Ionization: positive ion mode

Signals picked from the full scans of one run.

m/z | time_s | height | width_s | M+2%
114.972 | 7 | 1.5e1 | 4 | -
258.884 | 7 | 1.2e1 | 5 | -
130.966 | 7 | 4.6e1 | 17 | -
159.961 | 8 | 1.2e1 | 6 | -
186.959 | 8 | 3.0e1 | 8 | -
139.961 | 10 | 1.1e1 | 6 | -
107.949 | 10 | 1.0e1 | 4 | -
112.955 | 11 | 1.1e1 | 4 | -
143.959 | 12 | 2.2e1 | 5 | -
114.965 | 13 | 1.3e1 | 3 | -
102.087 | 13 | 1.1e1 | 3 | -
135.945 | 13 | 1.5e1 | 11 | -
118.942 | 13 | 1.4e1 | 7 | -
195.918 | 14 | 1.4e1 | 5 | -
159.970 | 15 | 1.1e1 | 7 | -
128.951 | 15 | 4.6e1 | 30 | -
130.969 | 17 | 4.1e1 | 4 | -
117.935 | 17 | 3.2e1 | 15 | -
107.948 | 17 | 1.2e1 | 4 | -
114.972 | 18 | 1.2e1 | 7 | -
145.932 | 20 | 3.3e1 | 5 | -
118.945 | 21 | 1.6e1 | 7 | -
135.945 | 24 | 1.2e1 | 11 | -
142.959 | 25 | 1.3e1 | 4 | -
114.968 | 26 | 1.1e1 | 3 | -
130.967 | 28 | 4.1e1 | 7 | -
117.935 | 28 | 2.7e1 | 13 | -
143.960 | 29 | 2.4e1 | 18 | -
145.924 | 30 | 1.5e1 | 4 | -
186.954 | 32 | 2.4e1 | 5 | -
118.943 | 34 | 1.9e1 | 5 | -
149.946 | 34 | 1.2e1 | 6 | -
145.929 | 34 | 2.7e1 | 5 | -
128.953 | 35 | 3.8e1 | 8 | -
130.966 | 35 | 3.3e1 | 8 | -
117.930 | 35 | 1.9e1 | 6 | -
186.959 | 36 | 2.6e1 | 3 | -
258.887 | 37 | 1.0e1 | 4 | -
118.944 | 38 | 1.6e1 | 3 | -
135.945 | 39 | 1.5e1 | 9 | -
142.964 | 39 | 1.4e1 | 5 | -
146.164 | 41 | 4.5e1 | 3 | -
145.936 | 42 | 1.9e1 | 3 | -
244.943 | 42 | 1.5e1 | 4 | -
444.832 | 42 | 5.5e1 | 3 | -
441.880 | 42 | 5.3e1 | 3 | -
298.940 | 42 | 4.3e1 | 3 | -
497.904 | 42 | 3.9e1 | 3 | -
185.960 | 42 | 3.0e1 | 3 | -
156.013 | 42 | 2.6e1 | 5 | -
152.035 | 42 | 2.5e1 | 3 | -
470.907 | 42 | 2.0e1 | 3 | -
110.309 | 42 | 1.8e1 | 3 | -
752.837 | 42 | 1.8e1 | 3 | -
729.852 | 42 | 1.5e1 | 3 | -
696.880 | 42 | 1.5e1 | 3 | -
570.832 | 42 | 1.1e1 | 3 | -
269.951 | 43 | 7.3e1 | 4 | -
411.927 | 43 | 6.1e1 | 2 | -
452.896 | 43 | 5.5e1 | 3 | -
528.881 | 43 | 5.4e1 | 3 | -
555.857 | 43 | 5.2e1 | 3 | -
100.023 | 43 | 5.0e1 | 5 | -
755.848 | 43 | 3.5e1 | 2 | -
105.003 | 43 | 3.3e1 | 3 | -
585.884 | 43 | 3.0e1 | 3 | -
870.840 | 43 | 2.7e1 | 2 | -
786.811 | 43 | 2.3e1 | 3 | -
683.824 | 43 | 2.3e1 | 2 | -
151.950 | 43 | 2.1e1 | 3 | -
186.965 | 43 | 1.8e1 | 3 | -
616.860 | 43 | 1.8e1 | 3 | -
329.889 | 43 | 1.6e1 | 4 | -
637.817 | 43 | 1.4e1 | 3 | -
426.864 | 43 | 1.4e1 | 3 | -
296.942 | 43 | 6.9e1 | 3 | -
215.913 | 43 | 4.5e1 | 3 | -
243.012 | 43 | 3.6e1 | 3 | -
123.042 | 43 | 2.9e1 | 4 | -
112.969 | 44 | 6.7e1 | 2 | -
485.844 | 44 | 1.4e1 | 3 | -
149.953 | 44 | 3.5e1 | 4 | -
764.663 | 46 | 5.4e1 | 2 | -
596.733 | 46 | 4.3e1 | 2 | -
1133.482 | 46 | 3.6e1 | 3 | -
998.540 | 47 | 6.4e1 | 3 | -
512.778 | 47 | 6.4e1 | 3 | -
207.894 | 47 | 6.1e1 | 3 | -
1132.453 | 47 | 6.6e1 | 3 | -
1200.449 | 47 | 6.3e1 | 3 | -
1118.477 | 47 | 5.9e1 | 3 | -
1366.351 | 47 | 4.2e1 | 2 | -
1102.480 | 47 | 4.1e1 | 3 | -
963.532 | 47 | 3.9e1 | 2 | -
1150.466 | 47 | 2.8e1 | 3 | -
720.601 | 48 | 6.3e1 | 3 | -
992.518 | 48 | 5.7e1 | 3 | -
1174.422 | 48 | 4.8e1 | 2 | -
1249.387 | 48 | 3.9e1 | 2 | -
312.822 | 50 | 4.7e1 | 3 | -
